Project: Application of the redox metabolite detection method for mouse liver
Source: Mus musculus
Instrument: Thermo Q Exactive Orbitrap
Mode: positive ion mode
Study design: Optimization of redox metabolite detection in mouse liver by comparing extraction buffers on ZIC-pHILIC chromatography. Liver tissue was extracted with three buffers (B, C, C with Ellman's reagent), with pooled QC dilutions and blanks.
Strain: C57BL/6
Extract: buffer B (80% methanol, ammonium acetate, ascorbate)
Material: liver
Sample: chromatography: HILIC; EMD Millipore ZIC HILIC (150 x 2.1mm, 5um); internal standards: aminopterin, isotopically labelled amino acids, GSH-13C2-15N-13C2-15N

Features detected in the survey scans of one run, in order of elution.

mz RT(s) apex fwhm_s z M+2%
251.070 708 1.9e4 9 - -
613.199 710 1.3e5 9 - -
326.056 710 1.2e5 15 - -
613.210 710 1.1e5 13 - -
749.076 710 8.0e4 18 - -
619.166 710 6.9e4 11 - -
231.043 710 4.3e4 13 - -
703.097 710 3.7e4 11 - -
421.321 710 3.2e4 64 - -
482.405 710 3.2e4 53 - -
309.165 710 2.9e4 13 - -
632.633 710 2.8e4 9 - -
218.975 710 2.5e4 13 - -
225.196 710 2.3e4 31 - -
711.126 712 1.9e5 13 1 21
669.079 712 1.5e5 20 1 -
733.108 712 1.3e5 15 1 -
755.090 712 1.1e5 18 1 -
177.055 712 4.4e4 274 - -
771.058 712 4.3e4 13 - -
259.021 712 3.4e4 20 - -
101.060 712 3.3e4 37 - -
178.123 712 3.2e4 11 - -
127.075 712 3.2e4 53 - -
526.431 712 2.7e4 20 - -
777.070 712 2.7e4 18 - -
226.097 712 2.6e4 22 - -
556.138 715 8.3e4 13 - -
140.082 715 4.1e4 50 - -
143.082 715 4.1e4 50 - -
137.046 715 4.1e4 18 - -
209.154 715 3.6e4 94 - -
260.001 715 3.1e4 18 - -
174.992 715 3.1e4 44 - -
234.134 715 3.0e4 28 - -
330.073 715 3.0e4 18 - -
578.119 715 2.5e4 9 - -
117.102 715 2.2e4 9 - -
278.269 715 2.2e4 9 - -
168.138 715 2.0e4 15 - -
